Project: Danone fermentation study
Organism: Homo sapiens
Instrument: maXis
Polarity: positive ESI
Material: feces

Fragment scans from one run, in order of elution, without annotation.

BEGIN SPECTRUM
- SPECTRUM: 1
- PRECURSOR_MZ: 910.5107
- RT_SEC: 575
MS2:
87.0777  26
99.1176  28
101.1342  36
108.1286  26
115.1183  30
117.1352  83
157.1822  25
159.1966  17
166.1917  17
175.1997  98
195.2213  15
204.2334  26
233.2643  100
262.2947  40
262.7990  16
291.3282  51
349.3936  22
407.4583  16
END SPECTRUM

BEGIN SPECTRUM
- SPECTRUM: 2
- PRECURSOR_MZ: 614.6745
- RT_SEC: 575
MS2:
81.0613  20
87.0776  45
99.1180  30
108.1279  93
115.1182  20
117.1358  100
137.1595  41
166.1919  33
175.1996  62
186.1955  26
195.2234  28
206.2129  15
233.2633  38
273.2977  17
389.4025  23
447.4615  39
505.5244  37
563.5927  29
END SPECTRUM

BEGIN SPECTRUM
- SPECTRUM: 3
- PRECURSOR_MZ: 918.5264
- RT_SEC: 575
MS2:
99.1185  63
101.1339  58
117.1350  100
175.1992  100
233.2636  62
244.2588  73
273.2928  90
302.3258  56
331.3529  62
389.4024  69
447.4644  69
505.5291  65
563.5966  70
621.6526  83
679.7171  87
737.7835  90
795.8461  80
853.9110  57
END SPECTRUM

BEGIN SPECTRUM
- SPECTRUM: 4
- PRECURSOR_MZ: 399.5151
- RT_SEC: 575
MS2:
85.0985  12
95.1218  21
97.1018  42
109.1064  100
121.9740  14
123.1285  11
123.1658  18
143.0633  11
147.1524  14
149.1839  12
163.1355  22
257.3220  11
315.3894  11
337.2261  15
338.3254  18
348.2231  13
381.4030  13
397.4534  16
END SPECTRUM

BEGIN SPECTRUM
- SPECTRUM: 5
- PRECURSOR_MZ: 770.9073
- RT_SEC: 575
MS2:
81.0616  21
87.0765  54
99.1176  35
101.1335  18
117.1330  57
137.1595  40
157.1778  28
175.1985  52
215.2258  23
233.2613  38
483.4603  21
572.7619  38
590.7713  100
591.7830  39
752.8818  72
753.8978  75
767.8417  23
767.8895  36
END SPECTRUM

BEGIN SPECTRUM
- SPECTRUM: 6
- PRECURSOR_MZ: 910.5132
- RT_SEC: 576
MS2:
87.0775  48
99.1173  34
101.1349  33
108.1279  24
115.1196  38
117.1350  100
137.1595  15
157.1824  30
159.1985  23
166.1927  15
175.1991  80
204.2315  38
233.2637  75
262.2937  34
262.7975  20
291.3278  53
320.3596  17
349.3937  19
END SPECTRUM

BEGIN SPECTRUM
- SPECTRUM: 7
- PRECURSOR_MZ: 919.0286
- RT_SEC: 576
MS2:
99.1184  59
117.1358  100
157.1812  47
175.1992  74
215.2281  53
233.2634  47
244.2583  73
273.2898  74
302.3230  60
389.4005  58
447.4650  60
505.5282  68
563.5918  65
621.6562  71
679.7184  68
737.7817  58
795.8447  67
853.9077  48
END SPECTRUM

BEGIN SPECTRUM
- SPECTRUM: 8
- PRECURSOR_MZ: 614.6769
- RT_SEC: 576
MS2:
81.0611  29
87.0779  47
99.1188  28
108.1262  93
115.1174  24
117.1357  100
137.1597  37
157.1817  40
166.1897  38
175.1992  48
186.1964  24
195.2236  35
215.2350  38
389.3990  31
447.4675  32
505.5230  29
563.5922  29
611.6884  24
END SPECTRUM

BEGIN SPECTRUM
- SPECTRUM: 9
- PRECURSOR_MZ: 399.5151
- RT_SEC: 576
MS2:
83.0824  25
97.0990  68
107.1262  47
109.1077  100
131.1406  34
133.1521  48
143.1365  23
149.1916  60
162.1959  27
163.1684  25
177.0541  32
201.2439  48
241.2711  28
265.2939  27
315.2762  35
319.2336  27
353.3685  28
371.3621  33
END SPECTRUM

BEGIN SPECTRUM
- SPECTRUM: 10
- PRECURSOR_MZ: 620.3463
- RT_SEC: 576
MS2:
81.0622  96
99.1180  64
117.1353  99
175.2005  70
186.1944  91
215.2299  64
247.9267  89
248.2573  92
267.2779  100
273.2905  70
380.3903  75
389.4001  61
409.4241  63
438.4559  73
438.9582  81
447.4633  88
467.4874  63
505.5199  93
END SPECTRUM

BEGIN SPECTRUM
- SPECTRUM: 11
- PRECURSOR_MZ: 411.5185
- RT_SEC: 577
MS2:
121.1472  100
131.1303  53
135.1677  75
136.1413  49
150.1174  61
155.1448  53
161.1566  63
163.0395  59
163.1701  51
163.2076  73
174.1784  76
175.1773  69
177.2285  92
329.3326  61
339.2845  49
368.3267  63
385.8801  53
409.4026  49
END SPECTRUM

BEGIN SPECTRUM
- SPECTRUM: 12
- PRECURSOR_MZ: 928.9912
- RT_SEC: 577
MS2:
81.0625  38
87.0771  64
175.2010  49
389.3960  34
447.4649  67
505.5261  60
563.5922  67
621.6550  74
679.7146  86
680.7219  47
737.7815  50
738.7870  34
795.8467  100
853.9128  65
908.4610  36
911.9710  47
927.0316  34
928.9974  61
END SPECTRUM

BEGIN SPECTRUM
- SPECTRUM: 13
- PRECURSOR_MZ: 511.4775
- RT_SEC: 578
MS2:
89.0947  8
109.1048  11
133.1287  9
134.1405  10
142.9916  100
143.1003  7
144.9854  12
155.1634  12
161.0053  7
172.1385  9
239.2185  10
262.1844  9
338.2385  8
423.0797  8
489.2714  8
508.7733  55
509.5038  7
509.7747  46
END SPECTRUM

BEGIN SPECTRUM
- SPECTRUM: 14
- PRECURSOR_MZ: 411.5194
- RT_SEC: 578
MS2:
81.1018  54
83.1187  39
97.0985  40
97.1312  31
119.1268  26
135.1666  59
147.1374  32
148.1791  31
149.1891  27
155.1497  28
159.1802  30
161.1568  100
163.2125  90
175.1788  34
189.1984  27
215.2352  30
380.3653  27
409.4266  30
END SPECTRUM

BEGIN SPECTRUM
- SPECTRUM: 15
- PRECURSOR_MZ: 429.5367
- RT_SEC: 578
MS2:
133.1537  6
139.1285  4
149.1505  5
152.1396  4
163.1759  9
164.1454  4
165.1537  100
166.1577  9
173.1987  4
177.1590  14
191.1781  9
193.1946  4
205.2001  17
215.2276  4
219.2215  12
289.3273  7
317.3652  4
427.4665  24
END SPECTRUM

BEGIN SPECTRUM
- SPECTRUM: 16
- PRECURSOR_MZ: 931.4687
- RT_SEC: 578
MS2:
87.0773  15
117.1350  12
175.2001  10
389.3994  6
447.4611  10
505.5285  12
506.5305  7
563.5911  13
621.6584  10
679.7213  16
737.7802  15
795.8470  10
907.9562  7
928.4942  20
929.0047  18
929.5169  54
929.6658  7
931.4772  100
END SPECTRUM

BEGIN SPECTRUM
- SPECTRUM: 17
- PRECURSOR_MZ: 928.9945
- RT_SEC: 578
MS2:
87.0773  59
99.1184  29
117.1355  46
389.3990  27
447.4633  50
505.5263  60
563.5859  39
564.5922  25
621.6556  59
679.7159  78
737.7794  65
795.8461  58
853.9124  33
908.4600  28
911.9760  30
926.0071  26
927.0367  29
928.9974  100
END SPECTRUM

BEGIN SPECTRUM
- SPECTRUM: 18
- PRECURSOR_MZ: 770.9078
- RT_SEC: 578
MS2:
87.0755  26
117.1340  39
121.1477  21
157.1832  29
175.2013  24
200.1998  19
233.2635  27
331.3425  24
505.5164  18
572.7584  61
574.7695  26
590.7778  100
591.7808  52
752.8907  90
753.8998  52
754.8945  33
767.8394  22
767.8781  22
END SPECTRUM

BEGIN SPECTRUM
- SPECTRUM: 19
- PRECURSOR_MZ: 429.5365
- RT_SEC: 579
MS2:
137.1490  5
149.1523  8
163.1750  16
164.1449  11
165.1543  100
166.1574  13
173.1595  3
175.1777  3
177.1588  12
191.1792  10
203.1821  3
205.2000  14
219.2201  6
233.2420  3
247.2646  5
261.2854  3
275.3097  3
427.4633  13
END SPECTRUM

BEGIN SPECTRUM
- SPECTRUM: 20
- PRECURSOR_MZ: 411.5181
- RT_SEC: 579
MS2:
83.1174  100
97.1013  40
107.1254  17
109.1053  40
119.1315  18
123.1269  25
135.1618  20
137.1106  16
147.1352  14
149.1563  29
163.1730  13
163.2127  32
174.1663  18
175.1836  15
177.2275  19
183.1859  13
360.4281  13
409.2805  16
END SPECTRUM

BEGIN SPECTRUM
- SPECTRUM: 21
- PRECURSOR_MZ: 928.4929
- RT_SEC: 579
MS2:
87.0783  48
99.1181  24
117.1372  25
233.2621  21
389.3972  23
447.4649  26
505.5282  29
563.5909  23
621.6533  30
679.7172  34
795.8388  32
796.8511  22
853.9183  31
907.9630  32
908.4586  39
908.9689  27
926.5230  23
928.4941  100
END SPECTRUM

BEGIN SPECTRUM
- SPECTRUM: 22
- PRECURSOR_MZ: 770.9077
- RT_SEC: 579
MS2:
87.0764  28
108.1269  18
117.1360  31
175.1982  28
233.2626  25
244.2615  21
447.4636  20
560.7570  18
572.7598  37
590.7737  94
591.7769  37
592.7802  22
752.8908  100
753.8926  34
754.9039  27
767.8067  25
767.8890  24
768.8768  18
END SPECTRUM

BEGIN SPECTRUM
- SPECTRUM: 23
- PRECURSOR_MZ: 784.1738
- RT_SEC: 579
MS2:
87.0784  11
99.1160  7
101.1340  9
117.1356  6
145.1384  6
157.1839  7
316.3319  6
364.0613  6
584.1149  8
780.1873  7
780.8077  6
780.9003  10
781.5059  12
781.8363  25
781.8929  11
782.1816  28
782.5187  25
784.1735  100
END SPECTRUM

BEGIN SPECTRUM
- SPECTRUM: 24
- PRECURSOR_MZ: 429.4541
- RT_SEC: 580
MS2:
99.1357  2
137.1250  3
149.1245  3
163.1415  5
164.1152  4
165.1223  44
166.1269  5
177.1269  5
189.1638  2
191.1440  4
205.1606  7
233.1976  2
289.2731  2
317.3102  2
373.3887  2
411.4493  2
427.3827  5
429.4547  100
END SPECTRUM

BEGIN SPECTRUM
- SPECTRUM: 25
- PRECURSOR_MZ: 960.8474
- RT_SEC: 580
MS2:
117.1168  2
389.3297  3
447.3643  3
505.4227  3
563.4869  4
564.4928  3
679.5895  2
738.6314  3
795.7039  3
957.3588  5
957.7994  2
957.8654  7
958.1909  3
958.3737  15
958.5470  3
958.8677  19
959.1655  3
960.8477  100
END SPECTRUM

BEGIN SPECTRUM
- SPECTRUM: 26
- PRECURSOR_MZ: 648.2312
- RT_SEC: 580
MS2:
117.1142  5
157.1499  4
175.1656  6
302.2623  5
331.2749  4
337.1047  5
337.1699  78
338.1725  14
361.3082  8
389.3287  6
438.3751  9
563.4747  4
619.5187  6
621.5391  4
629.5770  4
645.6266  12
646.6389  6
648.2285  100
END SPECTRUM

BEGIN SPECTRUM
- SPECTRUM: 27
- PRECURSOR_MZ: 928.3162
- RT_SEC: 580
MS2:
87.0603  59
117.1128  20
175.1657  12
200.1566  10
203.1658  12
233.2209  10
505.4305  21
621.5332  15
679.5872  28
737.6442  14
795.6982  11
907.7892  43
908.2935  49
908.7943  23
911.7953  11
925.8402  25
926.3469  25
928.3155  100
END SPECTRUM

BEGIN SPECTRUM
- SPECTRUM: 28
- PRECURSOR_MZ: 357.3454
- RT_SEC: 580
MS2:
109.1226  7
121.1236  10
135.1434  8
137.1280  7
147.1427  12
162.1686  14
163.1061  35
163.1835  11
189.2055  8
195.1755  8
207.1760  17
215.2235  14
243.2567  9
247.2149  15
261.2374  11
355.3071  12
355.3505  54
357.3471  100
END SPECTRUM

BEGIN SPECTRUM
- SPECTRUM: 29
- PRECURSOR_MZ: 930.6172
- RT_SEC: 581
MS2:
87.0439  12
117.0904  3
157.1190  2
175.1332  2
505.3221  3
563.3731  2
621.4151  4
679.4592  4
853.5892  3
907.6196  9
908.1129  5
908.6188  10
927.6552  5
928.1436  20
928.5546  3
928.6470  30
929.0021  5
930.6198  100
END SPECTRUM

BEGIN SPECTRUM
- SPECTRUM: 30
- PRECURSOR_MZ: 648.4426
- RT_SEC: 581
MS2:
115.0756  5
117.0893  4
186.1245  6
215.1470  5
267.1825  4
305.8762  4
337.1059  70
338.1072  12
361.2342  6
447.2923  4
496.3304  5
505.3276  4
553.3699  4
621.4182  4
645.5140  9
646.4323  4
646.4916  4
648.4415  100
END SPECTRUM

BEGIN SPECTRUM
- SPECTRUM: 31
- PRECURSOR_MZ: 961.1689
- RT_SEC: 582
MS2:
117.0890  1
175.1344  3
389.2497  1
563.3779  2
621.4243  2
679.4628  2
737.5013  3
793.5303  1
795.5479  3
853.5830  2
957.6786  4
958.0031  1
958.1912  17
958.3318  1
958.6911  16
959.1993  9
959.6640  21
961.1705  100
END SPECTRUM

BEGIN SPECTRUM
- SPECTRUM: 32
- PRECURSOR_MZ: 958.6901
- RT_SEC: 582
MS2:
117.0928  17
175.1334  13
389.2473  12
505.3315  20
563.3708  14
621.4173  21
679.4696  14
680.4589  12
737.5040  30
795.5506  19
796.5504  12
853.5811  17
911.6357  14
955.7347  19
956.2119  18
956.6989  14
957.1817  19
958.6940  100
END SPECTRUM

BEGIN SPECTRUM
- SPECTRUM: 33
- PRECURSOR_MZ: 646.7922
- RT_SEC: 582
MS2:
99.0814  19
117.0905  20
175.1344  16
186.1243  28
233.1748  16
247.8313  20
306.2067  12
325.2212  24
337.1058  100
389.2536  19
409.2710  21
438.2873  15
447.2923  20
448.3040  15
467.3124  14
505.3391  19
563.3795  23
621.4141  17
END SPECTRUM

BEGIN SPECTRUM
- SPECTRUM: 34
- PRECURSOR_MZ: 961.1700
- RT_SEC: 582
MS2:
117.0893  2
157.1226  2
447.3013  1
505.3318  2
563.3762  3
621.4174  4
679.4604  2
737.4994  2
795.5472  2
853.5952  2
949.6779  2
957.1850  2
957.6705  2
958.1927  18
958.6927  17
959.1926  11
959.6636  16
961.1698  100
END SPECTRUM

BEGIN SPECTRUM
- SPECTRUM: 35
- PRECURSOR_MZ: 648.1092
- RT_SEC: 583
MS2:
81.0317  2
117.0896  2
186.1238  3
215.1451  4
247.8316  3
305.8734  3
325.2206  3
337.1051  26
338.1124  4
389.2501  3
447.2936  5
467.8149  2
505.3381  5
563.3804  3
621.4225  3
646.4440  2
646.5114  2
648.1104  100
END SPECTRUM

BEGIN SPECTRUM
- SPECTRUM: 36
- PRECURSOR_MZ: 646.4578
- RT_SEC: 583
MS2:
99.0793  21
117.0925  49
157.1041  19
175.1350  19
215.1449  32
247.8297  49
267.1765  29
325.2175  26
331.2142  17
337.1047  100
438.2937  25
447.2927  37
467.3072  27
505.3373  26
554.3751  19
563.3788  35
621.4162  30
646.4484  23
END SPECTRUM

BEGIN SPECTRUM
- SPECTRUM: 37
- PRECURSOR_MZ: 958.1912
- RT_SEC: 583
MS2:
117.0920  12
157.1231  11
175.1324  16
389.2496  17
447.2957  19
505.3349  21
506.3412  11
563.3748  30
621.4226  25
622.4234  14
679.4589  27
680.4622  18
737.5004  29
795.5451  19
853.5811  21
911.6259  16
956.2151  14
958.1886  100
END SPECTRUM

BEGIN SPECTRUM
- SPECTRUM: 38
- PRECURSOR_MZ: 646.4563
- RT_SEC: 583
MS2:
81.0324  25
115.0760  24
117.0924  45
175.1323  25
233.1739  27
244.1638  25
247.8306  31
267.1772  56
305.8699  24
337.1035  100
389.2538  24
409.2711  26
438.2921  43
447.2955  28
505.3359  35
563.3750  23
621.4169  25
646.4622  33
END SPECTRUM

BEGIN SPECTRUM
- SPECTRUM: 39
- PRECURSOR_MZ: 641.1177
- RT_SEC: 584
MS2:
99.0789  75
117.0927  70
175.1344  78
186.1232  64
215.1450  59
233.1736  56
247.8315  85
248.1655  52
267.1765  100
409.2693  67
447.2948  99
467.3054  65
496.3307  64
505.3319  65
563.3763  65
621.4249  53
638.0966  63
638.4338  95
END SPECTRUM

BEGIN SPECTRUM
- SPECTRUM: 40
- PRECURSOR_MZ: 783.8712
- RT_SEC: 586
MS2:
87.0434  3
117.0905  4
157.1221  3
206.1388  3
233.1742  3
313.1976  3
409.2718  3
438.2978  3
447.2919  4
496.3319  3
563.3787  4
621.4228  3
737.4994  6
781.1940  3
781.5756  5
781.8887  14
782.2192  18
783.8751  100
END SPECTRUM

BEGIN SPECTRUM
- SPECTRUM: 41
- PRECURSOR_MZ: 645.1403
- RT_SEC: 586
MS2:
99.0805  57
117.0910  78
186.1234  62
233.1725  45
244.1678  55
247.8321  58
267.1788  62
286.8584  39
305.8714  48
380.2479  44
389.2495  65
409.2664  65
438.2924  52
447.2929  100
467.3118  56
505.3380  72
563.3790  76
621.4216  80
END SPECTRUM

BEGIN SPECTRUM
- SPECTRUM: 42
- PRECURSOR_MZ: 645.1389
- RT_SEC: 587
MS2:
81.0311  54
99.0804  61
117.0905  69
175.1339  77
186.1248  94
267.1776  90
273.1828  57
305.8718  50
325.2178  63
380.2450  47
389.2547  100
409.2727  47
438.2911  72
447.2933  96
467.3116  78
505.3370  91
563.3765  84
621.4228  90
END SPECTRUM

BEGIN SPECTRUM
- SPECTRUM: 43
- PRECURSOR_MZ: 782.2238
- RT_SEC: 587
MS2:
81.0309  26
87.0431  19
117.0897  34
175.1311  22
344.9049  20
438.2956  26
467.3113  29
496.3302  29
505.3441  27
554.3749  20
621.4116  20
679.4598  29
737.5004  25
776.2263  20
779.5148  29
780.2235  22
780.5264  21
782.2208  100
END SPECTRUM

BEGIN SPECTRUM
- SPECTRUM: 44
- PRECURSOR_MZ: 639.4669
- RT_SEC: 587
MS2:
81.0315  56
117.0920  96
186.1251  46
215.1453  53
233.1753  60
247.8288  100
267.1779  71
325.1991  72
357.2771  63
389.2491  69
409.2650  75
438.2866  62
447.2942  85
467.3127  64
467.8081  48
496.3348  52
505.3367  79
563.3760  60
END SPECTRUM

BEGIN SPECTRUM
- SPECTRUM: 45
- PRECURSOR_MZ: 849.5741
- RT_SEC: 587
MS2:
81.0320  7
87.0431  6
99.0767  6
264.1808  9
371.2409  10
677.5146  54
678.5186  30
679.5175  24
805.5319  8
826.5679  13
827.0878  11
845.5682  11
846.5724  9
846.6154  6
847.1035  20
847.2501  8
847.5979  35
849.5801  100
END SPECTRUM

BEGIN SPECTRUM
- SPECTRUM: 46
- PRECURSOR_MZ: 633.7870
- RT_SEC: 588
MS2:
81.0318  24
87.0460  25
99.0803  47
108.0855  56
117.0902  100
157.1231  25
166.1272  53
175.1311  45
186.1221  32
195.1502  35
215.1503  41
233.1750  36
273.1887  28
291.2147  28
319.1908  33
447.2915  37
631.3954  32
631.4896  58
END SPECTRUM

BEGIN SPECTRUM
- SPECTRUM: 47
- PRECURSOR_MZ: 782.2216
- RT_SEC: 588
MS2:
87.0441  36
115.0726  23
117.0895  31
157.1245  38
305.8671  24
313.1967  22
398.2744  22
409.2657  29
438.2892  52
467.3078  39
525.3567  26
621.4211  31
679.4627  24
737.5032  26
779.5197  30
779.6077  24
780.5652  23
782.2233  100
END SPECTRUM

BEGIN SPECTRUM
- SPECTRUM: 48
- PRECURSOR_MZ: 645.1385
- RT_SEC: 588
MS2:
99.0802  66
117.0921  75
186.1240  72
215.1484  63
233.1737  48
247.8296  63
267.1768  100
273.1887  53
305.8736  43
331.2201  45
389.2499  81
409.2650  59
438.7896  49
447.2932  93
467.3086  43
505.3348  90
563.3797  86
621.4175  89
END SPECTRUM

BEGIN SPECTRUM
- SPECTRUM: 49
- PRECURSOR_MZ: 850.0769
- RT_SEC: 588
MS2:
99.0787  6
157.1260  5
397.2705  9
487.3234  6
565.4149  7
678.5205  18
679.5267  40
680.5325  10
681.5410  8
805.5276  8
826.5691  14
827.0637  11
828.0876  6
847.1000  35
847.2318  6
847.5994  26
848.0912  7
850.0761  100
END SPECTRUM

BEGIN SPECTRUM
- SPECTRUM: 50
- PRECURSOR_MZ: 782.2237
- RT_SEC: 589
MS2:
87.0433  21
99.0801  18
117.0905  20
157.1235  13
175.1328  17
233.1775  14
409.2661  17
447.2930  20
496.3252  18
554.3718  16
621.4214  14
679.4600  13
776.5405  14
779.5029  21
779.5989  17
780.2327  18
780.5743  24
782.2195  100
END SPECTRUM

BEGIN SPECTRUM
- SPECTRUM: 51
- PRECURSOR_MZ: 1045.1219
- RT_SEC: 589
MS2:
959.6372  9
960.1362  12
960.6669  100
960.8818  3
960.9438  3
961.0242  6
961.1669  87
961.5062  3
961.6688  39
962.1669  24
962.3270  2
962.6664  7
1040.6805  4
1041.1250  3
END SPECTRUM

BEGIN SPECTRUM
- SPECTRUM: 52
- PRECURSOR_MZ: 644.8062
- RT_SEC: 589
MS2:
99.0794  46
117.0913  88
186.1237  55
247.8308  66
248.1653  51
305.8735  47
313.2009  40
389.2516  74
409.2655  51
409.7696  41
438.2907  50
447.2932  100
448.2975  42
467.8094  52
505.3374  68
563.3785  61
621.4163  64
622.4254  48
END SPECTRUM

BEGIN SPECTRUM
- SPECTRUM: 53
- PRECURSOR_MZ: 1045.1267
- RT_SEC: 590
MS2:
959.6332  7
960.1497  9
960.5067  2
960.6654  100
961.1683  99
961.6694  57
962.1725  17
962.6738  8
963.1765  3
END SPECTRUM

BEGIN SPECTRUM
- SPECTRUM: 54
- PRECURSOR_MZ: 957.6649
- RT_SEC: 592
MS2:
87.0433  46
99.0808  35
117.0919  36
447.2924  44
505.3330  67
563.3779  47
621.4223  86
679.4621  68
680.4691  62
737.5115  81
738.5162  38
795.5458  73
796.5455  31
853.5889  50
911.6286  51
936.6400  48
937.1448  55
957.6711  100
END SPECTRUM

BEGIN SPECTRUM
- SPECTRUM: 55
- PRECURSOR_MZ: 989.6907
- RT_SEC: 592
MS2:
87.0443  3
101.0734  6
117.0927  6
337.1049  4
619.4026  4
621.4088  3
677.4553  3
679.4515  4
901.5906  4
960.6652  6
961.6924  6
985.6877  5
986.1939  12
986.6484  3
987.2164  11
987.7067  14
988.1674  6
989.6877  100
END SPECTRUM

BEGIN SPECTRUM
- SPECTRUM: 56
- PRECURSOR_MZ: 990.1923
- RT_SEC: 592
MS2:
117.0913  6
337.1107  4
447.2930  3
563.3964  3
679.4682  5
795.5497  4
902.1403  4
960.6623  7
961.1808  4
986.1996  5
986.7021  11
986.9279  3
987.2000  12
987.6450  4
987.7112  13
988.2196  7
988.6809  46
990.1916  100
END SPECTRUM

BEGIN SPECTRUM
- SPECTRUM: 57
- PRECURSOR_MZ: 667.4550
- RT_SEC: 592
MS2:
81.0325  9
117.0928  13
157.1219  5
282.2790  5
302.2035  4
313.2029  5
325.2015  16
365.1431  14
383.2639  8
438.2904  5
447.2920  6
554.3788  4
607.0831  5
648.1094  6
664.4672  6
665.5720  11
665.8118  5
667.4528  100
END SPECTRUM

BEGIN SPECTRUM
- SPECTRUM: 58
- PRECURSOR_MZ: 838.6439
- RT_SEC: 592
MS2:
81.0318  7
87.0433  10
99.0812  5
157.1230  6
235.1596  5
306.1982  5
500.3116  6
677.5121  28
678.5109  9
783.5455  25
783.8776  22
784.2123  24
784.5538  8
835.5762  9
836.1220  7
836.1882  5
836.5773  8
838.6394  100
END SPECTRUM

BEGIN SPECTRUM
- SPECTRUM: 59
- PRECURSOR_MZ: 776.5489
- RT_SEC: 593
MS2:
99.0817  84
117.0910  92
157.1232  51
175.1335  76
186.1225  84
351.2310  53
389.2588  58
438.2889  68
467.3086  81
467.8087  63
496.3332  89
496.8326  62
505.3420  60
525.3566  100
563.3767  50
621.4179  49
679.4590  77
737.4966  50
END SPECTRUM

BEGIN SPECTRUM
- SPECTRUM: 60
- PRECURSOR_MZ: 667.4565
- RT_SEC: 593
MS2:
117.0908  8
175.1304  5
233.1743  4
247.8299  5
264.2674  4
282.2809  4
325.2012  5
389.2611  4
447.2773  5
505.3278  5
525.3505  4
648.1099  5
648.4405  4
664.4742  4
665.4660  5
665.5652  9
665.8050  5
667.4553  100
END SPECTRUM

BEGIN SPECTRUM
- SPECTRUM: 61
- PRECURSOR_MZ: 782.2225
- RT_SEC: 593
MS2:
117.0906  33
175.1317  35
233.1761  46
389.2488  33
438.2893  35
447.2928  31
467.3022  31
496.3315  35
505.3314  45
525.3543  61
554.3704  35
583.3997  32
621.4266  29
679.4621  41
737.4971  48
779.5123  55
780.5770  35
782.2238  100
END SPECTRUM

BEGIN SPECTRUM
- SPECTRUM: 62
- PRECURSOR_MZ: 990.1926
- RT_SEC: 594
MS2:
81.0323  2
175.1393  3
186.1263  3
563.3800  2
679.4690  4
680.4670  2
796.5432  2
853.5818  3
854.5970  2
911.6242  3
961.1664  3
986.1973  4
986.7126  6
987.2051  16
987.7106  16
988.2014  5
988.6769  34
990.1915  100
END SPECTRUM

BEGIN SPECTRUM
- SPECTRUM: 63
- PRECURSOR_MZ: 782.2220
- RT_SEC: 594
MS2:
87.0441  33
117.0918  37
175.1328  31
233.1761  39
380.2447  29
409.2720  39
438.2877  29
467.3097  35
496.3325  43
505.3335  58
525.3519  40
554.3723  29
563.3721  40
679.4541  35
737.5012  29
779.5171  29
780.5629  29
782.2210  100
END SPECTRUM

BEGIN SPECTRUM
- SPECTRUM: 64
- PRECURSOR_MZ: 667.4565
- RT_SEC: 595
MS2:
81.0302  4
99.0807  3
117.0902  4
157.1252  2
175.1319  3
186.1236  4
233.1769  3
244.1652  3
267.1808  3
305.8724  5
447.2997  3
467.3087  3
496.3304  3
505.3344  4
563.3846  2
621.4150  3
665.5696  3
667.4554  100
END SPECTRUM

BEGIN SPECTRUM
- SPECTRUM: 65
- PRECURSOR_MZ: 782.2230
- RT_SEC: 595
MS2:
81.0323  13
99.0804  17
117.0904  16
175.1327  14
233.1735  17
389.2584  16
438.2881  17
447.2945  28
467.3121  17
496.3282  26
505.3371  22
554.3652  14
621.4230  14
679.4647  18
680.4664  14
737.5045  18
779.5342  18
782.2205  100
END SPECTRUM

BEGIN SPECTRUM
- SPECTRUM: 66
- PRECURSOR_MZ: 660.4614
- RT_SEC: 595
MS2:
81.0314  30
99.0804  24
117.0890  37
175.1298  22
380.2478  25
389.2492  25
409.2745  23
438.2821  29
447.2925  33
496.3328  30
505.3365  36
657.4454  71
657.5132  31
657.7773  100
658.1035  33
658.4488  29
658.4998  27
658.5341  27
END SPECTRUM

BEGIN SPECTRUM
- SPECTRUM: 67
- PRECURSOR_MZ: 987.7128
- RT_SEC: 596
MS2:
87.0450  15
99.0812  17
115.0747  12
389.2480  18
447.2964  12
505.3369  19
563.3756  21
621.4106  19
679.4505  19
680.4755  11
737.5020  24
795.5411  15
853.5884  17
911.6263  22
984.7376  14
985.7338  21
986.1932  30
987.7144  100
END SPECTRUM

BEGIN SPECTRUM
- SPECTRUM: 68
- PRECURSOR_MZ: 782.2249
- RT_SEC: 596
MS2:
117.0922  30
157.1244  19
186.1239  24
438.2929  20
447.2950  28
467.3107  30
467.8143  26
496.3297  48
505.3347  27
525.3481  25
525.8574  19
583.3943  19
621.4189  26
679.4641  27
737.5038  37
780.5167  18
780.6512  23
782.2213  100
END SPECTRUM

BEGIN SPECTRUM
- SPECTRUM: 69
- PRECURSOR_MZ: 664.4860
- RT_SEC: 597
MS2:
81.0314  45
99.0811  57
117.0899  56
175.1313  51
215.1473  54
244.1600  53
247.8305  76
267.1784  97
305.8731  65
325.2180  48
371.2420  43
389.2542  81
409.2667  45
438.2846  44
447.2917  60
505.3354  81
563.3748  70
621.4223  100
END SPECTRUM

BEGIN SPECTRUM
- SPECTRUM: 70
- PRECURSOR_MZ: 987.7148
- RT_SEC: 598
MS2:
99.0803  11
115.0744  10
117.0904  18
175.1320  14
447.2953  11
505.3380  18
563.3784  22
621.4206  21
679.4553  24
737.5093  21
795.5475  19
796.5596  15
853.5862  18
854.5834  9
984.7307  13
985.2280  13
986.1849  17
987.7133  100
END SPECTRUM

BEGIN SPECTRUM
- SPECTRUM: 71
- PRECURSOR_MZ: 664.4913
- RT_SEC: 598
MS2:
99.0805  73
117.0910  100
175.1326  61
228.8177  46
233.1767  44
247.8305  91
267.1788  49
273.1892  45
389.2531  59
409.2703  65
438.2901  54
447.2924  93
467.8120  50
496.3317  67
505.3353  76
525.3539  71
563.3816  96
621.4183  83
END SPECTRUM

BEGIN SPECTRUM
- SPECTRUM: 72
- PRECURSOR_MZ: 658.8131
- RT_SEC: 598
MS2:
81.0319  84
99.0794  58
117.0891  76
157.1225  60
175.1311  71
186.1220  75
247.8319  90
248.1661  54
273.1862  52
361.2403  54
380.2486  79
389.2480  60
409.2660  81
438.2910  87
447.2943  87
467.3090  76
505.3362  100
563.3791  59
END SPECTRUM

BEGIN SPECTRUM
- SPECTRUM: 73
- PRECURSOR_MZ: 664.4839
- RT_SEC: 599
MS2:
99.0799  89
117.0910  100
175.1306  52
186.1251  54
233.1745  82
244.1650  61
247.8276  61
267.1784  97
325.2202  73
389.2496  95
409.2721  60
438.2869  64
447.2941  86
467.3112  54
505.3360  94
525.3484  61
563.3764  85
621.4169  78
END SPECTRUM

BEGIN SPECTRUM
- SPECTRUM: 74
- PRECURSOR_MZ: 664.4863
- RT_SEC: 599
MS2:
81.0306  62
99.0796  48
117.0919  58
186.1261  46
233.1743  50
244.1660  62
247.8279  55
267.1756  71
380.2469  52
389.2516  90
409.2692  82
438.2890  64
447.2956  100
467.3105  52
496.3344  59
505.3369  94
563.3770  59
621.4192  92
END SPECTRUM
